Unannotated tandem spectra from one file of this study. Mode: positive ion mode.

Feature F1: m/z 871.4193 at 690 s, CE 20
mz,intensity
80.9480,2
129.1025,8
135.0028,1
136.0757,2
245.0768,4
246.1813,20
276.1709,12
316.1137,1
350.1346,5
392.1454,6
393.2497,15
461.1669,2
463.1818,4
479.1770,11
522.2926,6
581.2241,1
598.2504,9
608.2357,2
626.2450,16
637.3192,4
754.3410,5
871.4189,100

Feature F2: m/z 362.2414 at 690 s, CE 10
mz,intensity
339.0722,2
339.2204,1
362.2412,100

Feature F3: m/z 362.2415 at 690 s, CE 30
mz,intensity
175.0332,1
251.0924,1
269.1028,1
339.2205,1
362.2413,100

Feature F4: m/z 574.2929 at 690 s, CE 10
mz,intensity
570.8875,1
571.2886,1
574.2924,100

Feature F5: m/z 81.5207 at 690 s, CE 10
mz,intensity
56.9648,100
70.0126,2
79.0179,34

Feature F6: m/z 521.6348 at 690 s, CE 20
mz,intensity
70.0653,18
86.0967,20
101.0710,6
229.1547,81
230.1581,8
240.1341,7
264.2686,7
265.2722,9
316.1867,8
366.2143,13
366.7061,10
367.2082,6
375.2188,11
430.7367,7
472.2627,9
503.5023,13
510.2881,6
515.9616,100
516.2947,80
516.6286,30
516.9627,8
521.6342,79

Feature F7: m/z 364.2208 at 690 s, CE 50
mz,intensity
56.9647,4
81.0697,2
84.9595,4
95.0854,3
154.0858,4
275.9854,2
292.1992,6
346.2099,100
347.2130,14
364.2199,10

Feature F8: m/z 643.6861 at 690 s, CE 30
mz,intensity
86.0936,100
126.0523,70
129.0996,59
131.1153,49
138.0523,50
144.0630,55
168.0631,22
186.0738,76
204.0844,54
225.1212,18
226.1529,29
242.1478,40
257.1587,18
299.1697,17
370.2435,31
445.7209,38
446.2217,16
532.6245,19
575.9923,56
576.3263,55
576.6609,25
611.3871,30

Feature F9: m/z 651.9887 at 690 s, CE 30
mz,intensity
70.0626,3
86.0941,1
136.0733,2
175.0317,2
268.1385,3
286.1489,4
383.1661,11
384.1690,2
396.7075,3
435.7239,3
436.2249,1
473.2821,5
528.7624,3
529.2642,1
542.7618,9
543.2635,5
543.7650,2
608.6229,2
614.2940,20
614.6282,17
614.9622,8
651.9887,100

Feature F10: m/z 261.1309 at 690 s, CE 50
mz,intensity
55.0534,19
55.9336,37
56.9641,87
57.0691,21
67.0533,13
68.0486,19
79.0533,16
83.0485,26
84.0436,19
84.9590,100
91.0534,18
93.0567,49
93.0691,16
95.0846,14
102.9695,19
106.0643,17
111.8914,30
129.9019,46
130.9321,13
147.9126,32
165.9230,29
261.1311,35

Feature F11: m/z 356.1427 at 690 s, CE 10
mz,intensity
308.1756,1
356.1425,100

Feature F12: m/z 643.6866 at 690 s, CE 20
mz,intensity
86.0938,2
126.0524,2
131.1153,1
138.0525,1
144.0630,1
168.0628,1
186.0738,5
204.0845,6
205.0878,1
225.1214,1
242.1479,3
445.7215,1
547.2615,1
563.3045,1
575.9926,21
576.3267,18
576.6612,9
576.9951,3
605.9916,1
632.0063,1
632.3415,1
643.6859,100

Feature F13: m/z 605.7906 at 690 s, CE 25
mz,intensity
86.0939,43
91.0365,11
131.1155,14
186.0740,24
204.0845,20
242.1481,20
274.0906,14
492.5025,46
492.7529,37
493.0036,17
524.2565,9
524.5085,10
533.0159,92
533.2665,100
533.5171,51
533.7683,21
575.9529,25
576.2853,26
588.6419,87
588.9762,70
589.3103,42
605.7885,15

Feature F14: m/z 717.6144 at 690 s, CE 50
mz,intensity
56.0488,7
70.0645,27
74.0593,4
84.0437,26
84.0801,76
86.0958,17
88.0385,4
102.0543,14
104.0521,5
120.0799,5
129.1016,100
130.0491,8
130.1048,6
185.0916,8
201.0864,4
209.0916,5
213.0863,19
219.0795,4
226.1180,14
240.1336,6
244.1285,5
344.1272,5

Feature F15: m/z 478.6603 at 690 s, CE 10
mz,intensity
86.0966,16
132.1017,6
215.8013,1
362.2968,1
452.8401,1
469.4601,3
475.0577,3
475.2567,1
475.4579,4
475.6576,3
478.6598,100

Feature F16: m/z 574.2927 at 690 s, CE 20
mz,intensity
56.0494,33
60.0442,56
84.0443,24
86.0963,25
102.0548,90
104.0526,75
129.1019,20
130.0496,76
148.0602,100
201.0867,10
226.1185,13
394.1680,14
539.0438,10
567.2870,13
567.4879,11
567.8852,11
570.6907,14
570.8894,41
571.0887,64
571.2880,38
571.4899,21
574.2921,62

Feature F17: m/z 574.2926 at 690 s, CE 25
mz,intensity
56.0493,44
60.0442,77
61.0104,12
70.0647,13
84.0442,44
84.0803,13
86.0962,40
102.0547,100
104.0526,88
129.1020,82
130.0496,66
148.0602,66
173.0916,9
201.0866,14
209.0919,9
215.1388,17
226.1184,44
241.0817,9
243.1333,7
244.1288,19
258.1084,8
259.0921,9

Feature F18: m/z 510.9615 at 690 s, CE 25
mz,intensity
60.0558,11
70.0653,25
120.0808,100
121.0840,6
129.1023,11
157.1085,10
175.0340,6
226.1552,12
254.1612,17
329.1843,10
329.6865,5
343.1820,23
343.6835,8
350.2289,43
350.7302,17
391.2194,13
402.7181,11
403.2195,5
416.7160,9
423.7638,5
474.3033,21
510.9601,12

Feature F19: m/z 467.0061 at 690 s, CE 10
mz,intensity
86.0959,100
87.0992,5
132.1014,100
133.1047,6
245.1856,3
462.5039,4
462.7539,4
463.0047,2
467.0061,30

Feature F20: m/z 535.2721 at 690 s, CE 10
mz,intensity
535.2721,91
535.5225,100

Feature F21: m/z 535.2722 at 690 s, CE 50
mz,intensity
70.0647,100
83.0600,6
84.0440,24
84.0803,62
86.0960,48
101.0705,7
102.0546,10
110.0709,90
129.1018,60
157.0968,14
175.1186,7
176.0815,6
183.1489,18
185.0917,7
194.0921,9
221.1030,7
239.1136,17
240.1340,9
246.1558,9
249.0979,10
267.1086,30
362.1821,19

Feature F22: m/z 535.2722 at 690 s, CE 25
mz,intensity
84.0803,7
86.0959,8
110.0708,21
129.1017,27
240.1339,5
246.1557,4
267.1085,11
324.6657,12
325.1670,4
389.1871,3
391.8607,9
392.1948,5
430.7347,7
431.2360,3
439.7401,9
440.2415,4
483.2562,5
517.5125,4
517.7632,4
530.7699,3
531.0194,5
535.2721,100

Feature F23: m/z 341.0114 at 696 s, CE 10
mz,intensity
80.9469,3
258.9434,5
276.9541,26
294.9647,12
299.9849,7
317.9952,100
318.9985,6
336.0059,39
337.0092,2
341.0116,3

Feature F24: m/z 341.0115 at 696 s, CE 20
mz,intensity
80.9472,3
224.0227,3
242.0333,2
258.9436,4
276.9542,22
294.9648,11
299.9848,6
317.9954,100
318.9985,6
336.0060,41
337.0095,2
341.0112,3

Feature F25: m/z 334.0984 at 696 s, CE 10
mz,intensity
286.1312,1
292.9261,1
334.0982,100

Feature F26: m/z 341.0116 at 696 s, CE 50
mz,intensity
56.9641,13
57.0691,5
80.9471,4
84.9590,10
97.9907,20
116.0013,44
134.0119,79
152.0225,13
158.9273,14
176.9379,35
194.9485,13
202.9535,11
204.9329,16
206.0121,5
222.9435,9
223.0148,15
224.0227,8
238.0384,10
241.0255,100
242.0295,5
256.0490,9
259.0361,28

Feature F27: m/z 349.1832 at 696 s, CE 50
mz,intensity
56.0493,4
56.9648,21
62.9816,4
70.0651,11
72.0806,6
81.0697,4
84.0806,5
84.9597,17
86.0962,4
91.0540,8
102.0548,8
102.9700,5
116.9857,4
117.0698,13
120.0805,6
134.0962,4
146.9961,4
160.1117,5
175.0340,5
176.9381,4
232.9642,5
349.1830,100

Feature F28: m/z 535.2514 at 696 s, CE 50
mz,intensity
69.0561,5
70.0640,25
84.0432,5
86.0589,47
101.0697,6
113.0699,6
114.0539,16
120.0433,4
121.0273,19
131.0805,53
141.1012,4
160.0747,100
161.0781,5
169.0962,6
173.0911,5
176.0697,10
186.1229,6
202.1178,21
204.0647,23
221.0912,25
289.1176,34
397.2189,7

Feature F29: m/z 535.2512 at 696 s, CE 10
mz,intensity
534.4860,1
534.5258,1
535.0775,6
535.2506,100

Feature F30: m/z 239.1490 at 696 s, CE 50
mz,intensity
55.0540,12
55.9342,23
56.9646,92
57.0697,10
67.0540,12
70.0649,8
72.9369,12
79.0539,7
81.0696,10
84.9595,37
89.0596,100
90.9475,18
91.0540,9
102.9700,8
108.9580,9
174.9847,8
190.9635,7
192.9792,11
194.0123,13
198.0007,11
210.9215,10
212.0225,10

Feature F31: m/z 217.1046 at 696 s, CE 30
mz,intensity
56.9647,1
70.0650,1
72.0806,1
84.0807,2
84.9596,2
91.0541,1
95.0854,1
96.9609,1
105.0697,1
111.0439,1
114.9715,5
119.0854,1
126.0913,4
133.1010,1
149.0120,1
170.1175,2
171.1491,1
176.9719,2
194.9436,1
198.1125,5
200.1282,4
217.1048,100

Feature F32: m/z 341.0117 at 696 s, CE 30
mz,intensity
80.9470,8
97.9905,4
116.0012,7
134.0118,13
186.9222,6
204.9329,25
206.0120,34
222.9434,13
224.0226,52
238.0384,22
241.0255,6
242.0333,18
248.9593,6
254.0327,4
256.0490,21
258.9437,4
276.9543,21
294.9650,10
299.9848,6
317.9954,100
318.9984,5
336.0061,42

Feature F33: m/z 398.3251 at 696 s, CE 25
mz,intensity
70.0652,3
71.0857,2
86.0964,3
89.0597,3
100.1122,14
165.0908,2
209.1651,8
210.1490,5
224.0666,2
227.1753,8
241.0018,9
271.1541,2
272.0831,2
276.7276,5
309.1370,3
317.1068,5
334.9867,2
335.1165,56
343.3071,4
353.1271,100
371.1378,4
398.3249,97

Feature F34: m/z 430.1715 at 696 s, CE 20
mz,intensity
175.0339,1
394.1950,1
430.1713,100

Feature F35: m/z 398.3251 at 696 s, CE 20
mz,intensity
271.1538,4
272.0825,3
317.1065,3
333.9901,2
334.9868,2
335.1164,40
353.1270,71
357.2037,2
358.1323,2
371.1376,3
376.1429,2
398.3249,100

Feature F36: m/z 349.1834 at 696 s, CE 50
mz,intensity
55.0527,2
56.9634,11
57.0684,2
67.0528,2
69.0683,2
70.0636,3
80.9463,3
82.9433,4
84.9584,23
102.9691,7
120.9794,4
176.9370,4
192.9097,5
193.9176,3
194.9479,3
210.9204,5
226.8928,5
240.0174,3
258.8650,8
270.8651,2
276.8753,14
349.1831,100

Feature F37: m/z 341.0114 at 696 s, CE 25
mz,intensity
80.9469,6
204.9327,8
206.0119,10
222.9434,4
224.0225,16
227.0787,2
238.0384,5
242.0332,9
256.0489,5
258.9435,4
276.9542,20
294.9648,10
299.9847,6
317.8828,3
317.9953,100
318.9986,6
336.0059,39
337.0095,3
341.0110,2

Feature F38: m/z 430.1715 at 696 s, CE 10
mz,intensity
429.3732,1
430.1713,100

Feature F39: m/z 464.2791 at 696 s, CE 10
mz,intensity
86.0966,1
229.1547,4
242.1499,5
391.2841,1
455.7671,1
464.2788,100

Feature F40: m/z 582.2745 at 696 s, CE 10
mz,intensity
581.5407,1
582.2739,100

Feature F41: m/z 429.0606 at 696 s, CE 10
mz,intensity
252.0178,1
270.0285,1
372.0387,2
411.2220,1
429.0601,100

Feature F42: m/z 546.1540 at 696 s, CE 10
mz,intensity
504.9609,1
546.1535,100

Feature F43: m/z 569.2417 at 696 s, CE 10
mz,intensity
393.2087,1
569.2411,100

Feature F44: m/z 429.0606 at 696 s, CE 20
mz,intensity
81.0700,2
186.0872,3
234.0073,13
252.0179,39
253.0213,3
270.0284,36
271.0318,3
288.0391,2
291.0288,7
309.0392,25
310.0412,3
327.0494,4
328.0492,6
354.0283,27
355.0314,3
372.0389,78
373.0422,10
385.0710,2
390.0493,5
395.0552,2
411.2221,2
429.0603,100

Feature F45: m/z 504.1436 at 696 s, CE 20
mz,intensity
294.0389,1
328.1112,15
329.1144,2
435.9941,2
460.9714,1
462.1539,1
504.1431,100

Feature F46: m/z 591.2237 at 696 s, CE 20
mz,intensity
371.2273,1
591.2231,100

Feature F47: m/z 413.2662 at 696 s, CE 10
mz,intensity
413.2661,100

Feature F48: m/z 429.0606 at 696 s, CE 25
mz,intensity
81.0699,4
186.0873,5
213.0069,6
215.9967,4
226.0387,4
234.0073,54
252.0178,100
253.0211,7
270.0284,73
271.0316,5
291.0288,6
309.0392,42
310.0408,6
327.0502,7
328.0491,13
344.0440,4
354.0283,35
355.0314,5
372.0389,79
373.0423,11
390.0493,4
429.0603,28

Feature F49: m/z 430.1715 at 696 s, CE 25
mz,intensity
175.0338,1
338.1684,1
394.1946,7
395.1981,1
430.1713,100

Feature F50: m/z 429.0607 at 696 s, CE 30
mz,intensity
194.0124,5
208.0281,4
213.0070,9
215.9967,6
226.0387,7
234.0073,64
235.0108,5
252.0179,100
253.0212,7
270.0285,68
271.0318,4
309.0393,20
310.0402,4
314.0336,4
315.0176,4
327.0502,3
328.0492,7
333.0280,3
344.0436,3
354.0284,14
372.0390,23
373.0419,3

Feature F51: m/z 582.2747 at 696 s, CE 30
mz,intensity
308.1578,3
336.1530,12
354.1634,6
379.1954,4
451.1795,13
469.1902,100
470.1937,10
582.2741,94

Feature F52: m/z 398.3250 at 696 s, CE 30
mz,intensity
70.0652,4
83.0855,4
86.0964,5
100.1122,79
117.1386,9
121.0646,4
197.0121,4
205.1111,5
209.1649,27
210.1490,28
222.9914,13
227.1754,24
241.0020,36
276.7279,13
309.1375,11
327.1480,4
335.1166,54
343.3067,25
344.3095,4
353.1271,100
371.1379,4
398.3251,49

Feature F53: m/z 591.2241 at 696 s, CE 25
mz,intensity
86.0964,1
89.0597,1
133.0858,1
175.0341,1
236.2374,1
591.2231,100

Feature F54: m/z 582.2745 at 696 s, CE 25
mz,intensity
336.1527,3
354.1631,1
379.1942,1
451.1797,5
469.1900,28
470.1937,3
582.2740,100

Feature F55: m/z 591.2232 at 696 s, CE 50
mz,intensity
70.0651,7
151.0340,17
195.0602,32
221.0759,10
237.0707,8
239.0864,61
243.1200,20
265.1020,33
283.1125,22
287.1462,18
309.1279,15
327.1386,27
371.1651,12
393.2091,100
394.2127,8
415.1911,42
421.2047,8
435.2198,17
449.1997,9
491.2098,7
573.2123,9
591.2231,43

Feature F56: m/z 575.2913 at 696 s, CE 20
mz,intensity
86.0966,52
87.0998,3
89.0711,35
132.1020,45
133.1054,3
143.1180,14
155.0815,3
166.0500,3
171.1124,4
172.1081,7
183.0765,44
184.0800,4
189.1234,89
190.1268,6
200.1030,100
201.1066,8
230.0772,5
298.1020,2
300.1550,10
315.1299,12
318.1658,8
575.2901,5

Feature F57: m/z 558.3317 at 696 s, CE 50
mz,intensity
70.0651,2
110.0964,3
118.0862,3
153.1021,6
154.0862,100
155.0895,7
171.1128,14
172.0967,46
173.1003,3
184.1209,3
196.1442,8
197.1286,14
214.1554,3
245.1501,2
270.1809,2
288.1909,2
324.1920,4
342.2034,4
367.2342,7

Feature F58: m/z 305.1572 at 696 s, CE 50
mz,intensity
55.0542,11
56.9649,53
67.0543,20
79.0543,15
81.0699,17
84.9598,55
91.0542,13
93.0699,21
95.0855,15
98.9754,15
102.9702,16
105.0697,11
107.0853,12
116.9860,19
119.0854,12
121.0284,100
134.9964,17
178.0349,36
196.0453,21
221.9847,40
239.9955,20
305.1569,95

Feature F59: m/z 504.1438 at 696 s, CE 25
mz,intensity
135.0027,2
175.0339,2
252.0179,2
270.0285,2
328.1112,70
329.1144,8
368.0016,2
414.1105,3
435.9991,6
460.9722,4
478.9830,3
504.1431,100

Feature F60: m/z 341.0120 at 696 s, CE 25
mz,intensity
60.0444,3
84.9598,5
206.0124,9
224.0231,16
227.0795,3
238.0388,4
242.0336,10
256.0497,5
276.8756,6
276.9544,5
277.8386,7
277.8646,3
277.9042,7
294.9649,3
295.8483,3
295.9146,9
299.9845,6
308.8504,4
317.8822,5
317.9955,100
318.9988,7
336.0060,40

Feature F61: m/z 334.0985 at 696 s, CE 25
mz,intensity
80.9476,2
84.9595,2
90.9765,1
135.0025,1
178.2294,1
220.9057,1
232.9282,2
248.9002,2
264.9311,2
286.1314,25
287.1351,1
310.9004,1
334.0985,100

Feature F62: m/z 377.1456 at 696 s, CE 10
mz,intensity
336.1739,1
377.1454,100

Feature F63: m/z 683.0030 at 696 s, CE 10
mz,intensity
204.0845,6
256.0796,2
274.0901,100
275.0933,11
292.1008,100
293.1044,10
366.1372,3
454.1546,8
531.9531,27
532.2871,21
532.6212,9
585.9710,8
586.3041,6
586.6404,3
683.0021,22

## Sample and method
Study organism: Homo sapiens
Dataset: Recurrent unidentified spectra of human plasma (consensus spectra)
